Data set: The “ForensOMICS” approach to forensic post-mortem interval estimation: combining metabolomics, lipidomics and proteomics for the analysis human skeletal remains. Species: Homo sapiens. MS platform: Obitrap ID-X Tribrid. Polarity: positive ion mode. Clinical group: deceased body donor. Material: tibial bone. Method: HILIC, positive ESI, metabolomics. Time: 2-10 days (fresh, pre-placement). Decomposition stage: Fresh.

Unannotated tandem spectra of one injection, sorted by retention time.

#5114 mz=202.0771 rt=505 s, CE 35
mz:
202.077, 173.465, 173.456, 144.101, 86.748, 83.617, 80.285, 77.757, 75.498, 72.081, 71.129, 69.346, 65.312
Abund:
999, 236, 155, 608, 37, 37, 32, 35, 35, 59, 36, 31, 32

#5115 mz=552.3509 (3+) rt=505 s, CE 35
mz:
1255.756, 630.225, 535.454, 517.973, 386.653, 347.003, 206.251, 177.112, 173.458, 147.371, 147.363, 147.354, 147.345, 147.337
Abund:
596, 511, 795, 585, 567, 511, 515, 936, 999, 603, 959, 899, 596, 515

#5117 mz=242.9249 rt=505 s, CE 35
mz:
206.038, 184.888, 177.217, 173.848, 54.029
Abund:
909, 911, 999, 825, 845

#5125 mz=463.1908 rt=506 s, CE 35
mz:
463.190, 418.168, 398.366, 365.136, 361.148, 322.148, 320.173, 265.126, 263.981, 253.915, 245.930, 231.183, 211.069, 102.107
Abund:
999, 33, 22, 22, 78, 25, 23, 57, 19, 27, 21, 22, 23, 21

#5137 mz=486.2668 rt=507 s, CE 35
mz:
441.207, 424.183, 418.878, 418.844, 367.161, 296.123, 268.129, 247.076, 246.054, 225.070, 181.060, 103.937, 70.065
Abund:
122, 340, 125, 137, 642, 999, 150, 119, 119, 122, 141, 142, 826

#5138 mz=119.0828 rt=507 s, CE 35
mz:
60.076, 59.073, 59.068, 58.065
Abund:
672, 473, 999, 690

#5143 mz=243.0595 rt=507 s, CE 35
mz:
239.286, 236.750, 127.139, 101.088, 89.044, 81.026
Abund:
999, 948, 970, 852, 913, 889

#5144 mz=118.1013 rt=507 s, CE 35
mz:
59.073, 58.065
Abund:
573, 999

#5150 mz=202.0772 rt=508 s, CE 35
mz:
202.077, 144.101, 126.091, 91.881, 66.938
Abund:
999, 71, 35, 37, 31

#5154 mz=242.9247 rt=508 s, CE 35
mz:
240.910, 127.112, 90.066, 61.039
Abund:
999, 874, 841, 935

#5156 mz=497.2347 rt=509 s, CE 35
mz:
497.235, 311.166, 301.150, 301.129, 258.038, 254.112, 252.004, 244.129, 197.091, 179.176, 169.096, 140.995, 126.054, 70.065
Abund:
999, 306, 291, 242, 256, 424, 253, 504, 254, 234, 270, 203, 260, 496

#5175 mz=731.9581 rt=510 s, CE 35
mz:
644.266, 523.889, 395.107, 221.138, 196.803, 142.865, 133.086, 108.910, 89.060
Abund:
286, 271, 278, 266, 335, 252, 532, 245, 999

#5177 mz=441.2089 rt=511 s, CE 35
mz:
397.823, 221.141, 88.984, 70.065
Abund:
390, 377, 314, 999

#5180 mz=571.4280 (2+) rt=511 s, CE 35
mz:
1104.039, 905.687, 546.006, 274.723, 261.860, 247.243, 177.112, 173.465, 173.456, 140.452, 135.150, 133.085, 127.838, 115.953
Abund:
331, 475, 297, 285, 262, 273, 279, 999, 621, 246, 222, 741, 225, 235

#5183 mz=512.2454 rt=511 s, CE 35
mz:
469.793, 424.182, 367.161, 327.201, 296.123, 268.128, 225.155, 203.218, 70.065, 70.006
Abund:
168, 712, 771, 217, 868, 197, 155, 134, 999, 137

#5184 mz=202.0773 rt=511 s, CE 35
mz:
202.077, 155.823, 111.108, 102.971, 102.091, 69.093
Abund:
999, 37, 30, 33, 43, 30

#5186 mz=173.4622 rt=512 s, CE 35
mz:
173.463, 157.685, 106.679, 71.134, 60.466, 57.436, 56.962
Abund:
999, 81, 93, 95, 112, 104, 91

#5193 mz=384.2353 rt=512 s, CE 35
mz:
384.235, 382.060, 222.817, 211.216, 163.040, 126.054, 122.027, 117.091, 115.956, 98.060
Abund:
999, 132, 135, 145, 127, 181, 124, 248, 111, 231

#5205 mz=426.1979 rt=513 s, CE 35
mz:
311.134, 267.757, 254.113, 226.117, 189.788, 188.132, 183.076, 173.091, 115.883, 70.065
Abund:
376, 306, 766, 402, 271, 298, 995, 350, 286, 999

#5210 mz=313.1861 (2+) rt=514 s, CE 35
mz:
553.939, 270.514, 260.188, 188.631, 182.667, 173.460, 129.102, 91.368, 87.239
Abund:
100, 97, 99, 89, 92, 999, 352, 91, 91

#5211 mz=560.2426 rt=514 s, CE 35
mz:
560.242, 451.951, 418.169, 378.334, 362.180, 361.148, 313.234, 266.151, 209.244, 201.859, 120.988
Abund:
999, 50, 51, 45, 80, 95, 41, 46, 47, 46, 41

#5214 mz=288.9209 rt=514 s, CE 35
mz:
220.934, 171.137, 114.969, 90.976, 64.973, 60.922, 57.070
Abund:
373, 785, 288, 999, 327, 330, 827

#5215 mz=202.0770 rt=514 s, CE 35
mz:
202.077, 160.194, 129.102, 112.901, 84.080, 66.038, 60.990
Abund:
999, 29, 64, 34, 74, 35, 33

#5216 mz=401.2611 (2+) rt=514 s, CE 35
mz:
506.325, 376.207, 364.147, 331.748, 177.111, 173.464, 173.457, 147.854, 147.390, 147.380, 147.371, 147.363, 147.354, 147.345
Abund:
479, 524, 522, 477, 545, 684, 838, 496, 509, 649, 762, 763, 999, 531

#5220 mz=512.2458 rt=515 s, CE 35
mz:
424.182, 342.081, 328.233, 327.202, 296.123, 249.120, 123.973, 113.037, 94.037, 89.059, 70.065
Abund:
790, 407, 346, 576, 462, 386, 328, 363, 344, 501, 999

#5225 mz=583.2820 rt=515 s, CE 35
mz:
566.257, 495.219, 456.315, 424.182, 416.470, 367.161, 339.165, 331.751, 296.124, 292.091, 285.155, 268.128, 86.862, 75.963
Abund:
105, 604, 97, 999, 78, 801, 98, 79, 684, 85, 161, 170, 81, 86

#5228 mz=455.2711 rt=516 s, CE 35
mz:
455.272, 444.831, 217.085, 106.913, 77.107, 66.925
Abund:
999, 143, 148, 140, 154, 126

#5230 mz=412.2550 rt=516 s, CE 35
mz:
319.069, 305.734, 242.149, 155.049, 129.101, 87.044
Abund:
550, 596, 965, 476, 999, 514

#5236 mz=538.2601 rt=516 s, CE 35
mz:
424.182, 394.940, 367.161, 322.326, 296.123, 285.155, 230.823, 208.962, 196.961, 93.897, 89.059
Abund:
466, 223, 560, 202, 999, 482, 200, 187, 266, 182, 258

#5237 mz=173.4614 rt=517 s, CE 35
mz:
147.890, 85.041, 81.996, 68.951
Abund:
765, 818, 711, 999

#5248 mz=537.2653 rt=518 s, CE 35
mz:
519.254, 363.166, 339.201, 296.123, 289.209, 282.278, 268.128, 242.149, 199.785, 150.836, 133.840, 133.085, 95.032, 89.059
Abund:
733, 425, 491, 572, 365, 996, 444, 647, 340, 391, 358, 608, 381, 999

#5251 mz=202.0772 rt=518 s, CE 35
mz:
202.077, 153.952, 147.180, 129.102, 74.036, 64.003
Abund:
999, 30, 33, 43, 34, 29

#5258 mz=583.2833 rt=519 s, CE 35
mz:
538.535, 495.220, 461.834, 424.181, 396.877, 367.160, 312.293, 310.350, 296.123, 94.099, 93.928, 89.059
Abund:
330, 641, 281, 999, 269, 438, 276, 300, 901, 276, 255, 434

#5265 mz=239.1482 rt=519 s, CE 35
mz:
196.096, 158.058, 99.958, 84.080, 63.928, 58.065
Abund:
553, 308, 286, 493, 320, 999

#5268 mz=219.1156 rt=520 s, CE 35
mz:
144.907, 96.911, 86.060, 82.945, 70.065
Abund:
398, 440, 503, 989, 999

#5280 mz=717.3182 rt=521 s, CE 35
mz:
571.255, 484.509, 467.762, 464.938, 424.186, 367.164, 296.125, 268.925, 203.006, 139.874, 125.851, 114.140
Abund:
603, 268, 231, 246, 861, 782, 999, 220, 224, 191, 229, 241

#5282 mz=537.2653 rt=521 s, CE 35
mz:
462.378, 408.456, 359.225, 339.203, 334.168, 299.306, 282.278, 253.071, 248.894, 235.808, 196.113, 175.118, 133.086
Abund:
610, 705, 713, 892, 600, 689, 999, 621, 642, 591, 676, 573, 880

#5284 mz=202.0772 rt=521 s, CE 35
mz:
202.077, 176.938, 102.925, 102.091, 96.128, 77.950, 63.090
Abund:
999, 29, 29, 34, 27, 27, 29

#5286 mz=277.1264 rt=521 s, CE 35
mz:
277.127, 157.049, 152.943
Abund:
999, 591, 181

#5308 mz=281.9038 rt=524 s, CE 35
mz:
247.011, 196.917, 164.935, 158.019, 90.976, 62.016
Abund:
663, 664, 548, 655, 999, 589

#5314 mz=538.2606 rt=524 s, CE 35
mz:
493.238, 464.212, 311.134, 296.124, 243.144, 228.133, 211.107, 183.075, 155.081, 142.144, 90.898, 89.059, 87.043, 73.028
Abund:
352, 796, 412, 763, 800, 999, 408, 600, 350, 347, 375, 551, 360, 523

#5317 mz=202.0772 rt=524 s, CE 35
mz:
202.077, 198.168, 64.056
Abund:
999, 30, 30

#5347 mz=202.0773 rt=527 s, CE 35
mz:
202.077, 125.902, 120.079, 116.847, 98.865, 68.972
Abund:
999, 35, 28, 32, 29, 30

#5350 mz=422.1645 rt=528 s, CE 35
mz:
422.164, 404.152, 392.154, 377.210, 377.141, 271.974, 221.052, 120.995, 72.005
Abund:
999, 103, 93, 51, 55, 47, 48, 50, 49

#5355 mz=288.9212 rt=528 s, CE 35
mz:
266.069, 249.194, 220.934, 171.137, 117.138, 90.976, 74.947, 57.070
Abund:
281, 260, 341, 777, 267, 999, 269, 613

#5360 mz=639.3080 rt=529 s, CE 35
mz:
454.192, 436.181, 379.160, 141.833, 129.840, 90.956
Abund:
855, 944, 999, 662, 736, 803

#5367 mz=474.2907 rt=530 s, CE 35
mz:
396.284, 321.141, 295.039, 201.123, 173.128, 171.149, 147.097, 72.080
Abund:
666, 610, 586, 662, 801, 999, 599, 889

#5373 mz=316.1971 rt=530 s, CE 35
mz:
259.211, 258.926, 228.133, 179.167, 94.857, 72.080
Abund:
375, 339, 578, 370, 327, 999

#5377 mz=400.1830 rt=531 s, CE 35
mz:
297.298, 142.049, 124.130, 110.972, 70.065
Abund:
344, 402, 398, 361, 999

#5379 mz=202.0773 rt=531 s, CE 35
mz:
202.077, 161.846, 148.979, 143.185
Abund:
999, 31, 31, 31

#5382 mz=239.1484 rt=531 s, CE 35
mz:
229.958, 86.893, 60.928, 58.065
Abund:
823, 689, 765, 999

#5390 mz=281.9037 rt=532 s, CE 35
mz:
200.265, 173.462, 147.385, 147.376, 147.368, 147.359, 147.350, 147.342, 137.217, 136.282, 113.455, 109.647, 90.976, 81.794
Abund:
280, 660, 235, 299, 341, 617, 344, 281, 214, 213, 218, 218, 999, 219

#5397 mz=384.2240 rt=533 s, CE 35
mz:
351.846, 339.201, 316.125, 171.076, 169.133, 117.091, 86.060, 70.065
Abund:
445, 768, 668, 572, 440, 443, 670, 999

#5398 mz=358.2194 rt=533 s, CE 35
mz:
358.219, 173.461, 163.538, 147.381, 147.372, 147.363, 147.354, 147.343, 143.883, 115.532, 108.517, 83.570, 76.728, 72.080
Abund:
999, 544, 222, 257, 309, 436, 265, 279, 194, 204, 190, 201, 191, 294

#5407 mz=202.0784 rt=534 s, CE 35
mz:
202.077, 102.091
Abund:
999, 57

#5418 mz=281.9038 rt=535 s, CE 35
mz:
248.132, 219.816, 150.077, 139.064, 102.957, 90.976, 73.990, 72.002
Abund:
239, 267, 519, 227, 256, 999, 257, 216

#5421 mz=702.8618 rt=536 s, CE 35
mz:
498.900, 430.913, 362.926, 294.938, 226.951, 158.964, 90.976
Abund:
17, 193, 380, 70, 999, 415, 428

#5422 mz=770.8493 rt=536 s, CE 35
mz:
702.862, 634.874, 566.885, 498.899, 430.913, 362.925, 294.938, 226.951, 158.963, 90.976
Abund:
10, 14, 23, 53, 427, 469, 70, 999, 388, 250

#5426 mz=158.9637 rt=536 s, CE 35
mz:
90.976, 83.202, 78.746, 64.627, 62.982
Abund:
999, 10, 11, 10, 24

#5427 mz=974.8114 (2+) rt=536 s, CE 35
mz:
906.820, 838.834, 770.848, 702.861, 634.874, 566.887, 498.900, 430.913, 362.926, 294.938, 226.951, 173.466, 173.457, 158.964
Abund:
48, 43, 62, 136, 138, 309, 231, 530, 400, 57, 999, 36, 46, 194

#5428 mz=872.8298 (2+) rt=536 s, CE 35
mz:
906.823, 838.835, 770.850, 702.863, 634.875, 566.887, 498.901, 430.913, 362.926, 294.938, 226.951, 158.963, 147.363, 147.355
Abund:
76, 95, 120, 150, 121, 153, 141, 430, 384, 50, 999, 291, 36, 36

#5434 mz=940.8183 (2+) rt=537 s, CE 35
mz:
1042.790, 974.806, 906.818, 838.831, 770.847, 702.860, 634.873, 566.886, 498.899, 430.912, 362.925, 294.937, 226.951, 158.963
Abund:
52, 68, 97, 142, 156, 168, 126, 199, 152, 497, 345, 53, 999, 266

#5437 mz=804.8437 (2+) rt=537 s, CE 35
mz:
838.832, 770.846, 702.859, 634.873, 566.886, 498.899, 430.912, 363.929, 362.925, 294.938, 226.951, 173.466, 173.456, 158.964
Abund:
45, 139, 157, 119, 175, 162, 436, 18, 393, 74, 999, 89, 95, 287

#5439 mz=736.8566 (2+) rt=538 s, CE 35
mz:
838.828, 770.851, 702.862, 634.875, 566.887, 498.900, 430.913, 362.926, 294.938, 226.951, 173.461, 158.963, 147.365, 147.355
Abund:
44, 63, 140, 108, 172, 164, 399, 387, 71, 999, 57, 339, 38, 47

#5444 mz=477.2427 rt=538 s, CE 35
mz:
477.242, 433.215, 378.174, 376.195, 334.147, 319.173, 317.155, 307.680, 298.228, 277.126, 220.105, 192.965
Abund:
999, 218, 50, 345, 49, 73, 31, 23, 23, 50, 36, 19

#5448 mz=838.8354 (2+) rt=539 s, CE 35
mz:
838.832, 770.848, 702.860, 634.873, 566.886, 498.900, 430.913, 362.925, 294.938, 226.951, 173.468, 173.459, 158.963
Abund:
20, 33, 51, 81, 186, 229, 635, 334, 58, 999, 12, 73, 247

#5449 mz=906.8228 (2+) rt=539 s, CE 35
mz:
974.806, 906.820, 838.832, 770.848, 702.860, 634.874, 566.886, 498.900, 430.913, 362.926, 294.938, 226.951, 173.459, 158.963
Abund:
22, 35, 41, 43, 77, 115, 218, 251, 500, 444, 66, 999, 20, 222

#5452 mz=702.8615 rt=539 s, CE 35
mz:
498.901, 430.913, 362.925, 294.938, 226.951, 158.964, 90.976
Abund:
19, 224, 455, 80, 999, 425, 395

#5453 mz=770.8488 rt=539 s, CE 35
mz:
702.861, 634.875, 566.886, 502.662, 498.900, 430.913, 362.925, 300.782, 294.938, 226.951, 158.963, 90.976
Abund:
12, 14, 32, 10, 50, 375, 420, 11, 64, 999, 364, 248

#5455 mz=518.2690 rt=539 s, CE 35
mz:
518.268, 473.247, 470.278, 376.194, 333.804, 265.126, 178.784, 102.003
Abund:
999, 50, 30, 26, 23, 28, 25, 24

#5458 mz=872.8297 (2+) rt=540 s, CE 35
mz:
974.809, 906.820, 838.835, 770.848, 702.862, 634.875, 566.887, 498.900, 430.913, 362.926, 294.939, 226.951, 173.460, 158.963
Abund:
36, 69, 105, 129, 159, 122, 169, 145, 362, 405, 39, 999, 242, 258

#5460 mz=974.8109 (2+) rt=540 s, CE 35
mz:
1042.794, 974.808, 906.822, 838.833, 770.847, 702.861, 634.873, 566.886, 498.900, 430.913, 362.926, 294.938, 226.951, 158.964
Abund:
32, 37, 54, 53, 64, 136, 160, 319, 231, 585, 387, 59, 999, 237

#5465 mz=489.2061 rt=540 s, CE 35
mz:
489.206, 424.298, 399.852, 390.174, 386.980, 319.173, 316.936, 226.951, 223.796, 216.922, 158.963, 148.140, 90.976, 80.948
Abund:
999, 82, 75, 156, 75, 88, 75, 176, 77, 142, 106, 76, 259, 124

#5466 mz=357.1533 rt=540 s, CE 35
mz:
357.153, 333.722, 293.156, 156.169, 121.985, 90.976
Abund:
999, 86, 108, 104, 104, 132

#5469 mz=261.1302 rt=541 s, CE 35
mz:
261.130, 212.956, 176.039, 175.076, 163.069, 158.973, 96.963
Abund:
999, 86, 83, 83, 87, 90, 87

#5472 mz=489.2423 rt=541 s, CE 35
mz:
489.243, 307.077, 246.128, 226.950, 221.151, 216.922, 158.964, 131.040, 90.976, 89.059, 88.895, 80.948, 69.966
Abund:
999, 294, 201, 531, 214, 615, 355, 193, 668, 234, 195, 512, 203

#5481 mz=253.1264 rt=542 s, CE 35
mz:
253.126, 184.888, 182.086, 98.983
Abund:
999, 313, 190, 294

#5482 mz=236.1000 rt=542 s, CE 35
mz:
175.346, 173.460, 168.612, 144.275, 92.942, 87.466, 73.660, 70.272, 69.298
Abund:
58, 999, 60, 62, 76, 62, 58, 56, 56

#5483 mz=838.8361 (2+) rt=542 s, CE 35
mz:
1586.107, 770.839, 702.857, 634.872, 566.886, 498.900, 430.913, 362.925, 294.938, 226.951, 158.963, 147.363, 147.355, 147.345
Abund:
18, 20, 26, 73, 164, 225, 645, 385, 68, 999, 240, 29, 24, 24

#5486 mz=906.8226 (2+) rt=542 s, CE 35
mz:
1200.423, 960.738, 770.855, 702.872, 634.874, 566.887, 498.901, 430.913, 362.926, 294.939, 226.951, 173.465, 173.454, 158.963
Abund:
34, 37, 36, 34, 88, 195, 266, 513, 354, 55, 999, 207, 117, 212

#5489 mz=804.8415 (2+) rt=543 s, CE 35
mz:
1602.883, 1103.720, 909.455, 623.142, 590.336, 430.913, 299.997, 226.951, 173.462, 147.377, 147.368, 147.360, 147.350, 147.332
Abund:
616, 662, 631, 623, 702, 682, 605, 992, 978, 750, 627, 999, 768, 602

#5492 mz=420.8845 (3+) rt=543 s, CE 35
mz:
1141.731, 736.584, 644.231, 498.953, 443.914, 253.239, 226.951, 216.922, 173.466, 173.457, 168.866, 158.964, 122.612, 117.987
Abund:
161, 144, 157, 161, 185, 139, 796, 999, 415, 540, 143, 320, 131, 175

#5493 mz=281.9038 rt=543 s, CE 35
mz:
237.650, 202.682, 173.464, 173.457, 149.807, 141.211, 111.268, 106.497, 104.360, 90.976, 86.549, 66.348, 63.758, 62.110
Abund:
248, 265, 497, 326, 252, 244, 225, 243, 303, 999, 287, 240, 221, 248

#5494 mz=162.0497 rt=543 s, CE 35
mz:
162.050, 103.038, 102.091, 85.028, 60.080
Abund:
292, 943, 364, 556, 999

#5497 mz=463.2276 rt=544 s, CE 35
mz:
463.228, 435.197, 418.170, 402.960, 272.039, 265.126, 93.130
Abund:
999, 89, 270, 76, 68, 101, 77

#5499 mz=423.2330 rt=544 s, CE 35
mz:
423.232, 303.952, 284.275, 257.923, 257.223, 236.963, 218.919, 133.085, 108.097, 90.976, 89.059, 87.043, 80.071, 68.088
Abund:
999, 133, 116, 132, 121, 114, 109, 124, 102, 153, 175, 106, 114, 116

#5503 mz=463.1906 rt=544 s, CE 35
mz:
463.190, 446.163, 418.169, 347.955, 327.650, 322.148, 316.971, 312.321, 312.301, 265.127, 205.820, 195.118, 192.824
Abund:
999, 30, 69, 30, 25, 25, 29, 27, 27, 37, 25, 26, 25

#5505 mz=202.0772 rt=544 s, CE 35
mz:
202.077, 154.911, 145.819, 143.081, 98.060, 77.106, 63.999
Abund:
999, 31, 30, 55, 59, 32, 28

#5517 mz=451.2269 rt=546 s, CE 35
mz:
451.227, 442.340, 417.652, 413.201, 407.201, 350.180, 308.132, 302.355, 251.111, 215.186, 181.881, 97.016, 73.030, 71.980
Abund:
999, 48, 48, 55, 320, 146, 105, 56, 71, 45, 46, 44, 43, 49

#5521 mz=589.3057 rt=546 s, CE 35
mz:
589.306, 544.288, 375.007, 225.831, 80.056
Abund:
999, 71, 43, 36, 42

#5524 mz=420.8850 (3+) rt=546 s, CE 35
mz:
1073.953, 524.487, 275.679, 263.916, 261.247, 226.951, 216.921, 206.735, 173.466, 173.458, 160.033, 146.807, 140.147, 127.787
Abund:
482, 412, 419, 565, 359, 470, 999, 342, 727, 967, 372, 379, 299, 272
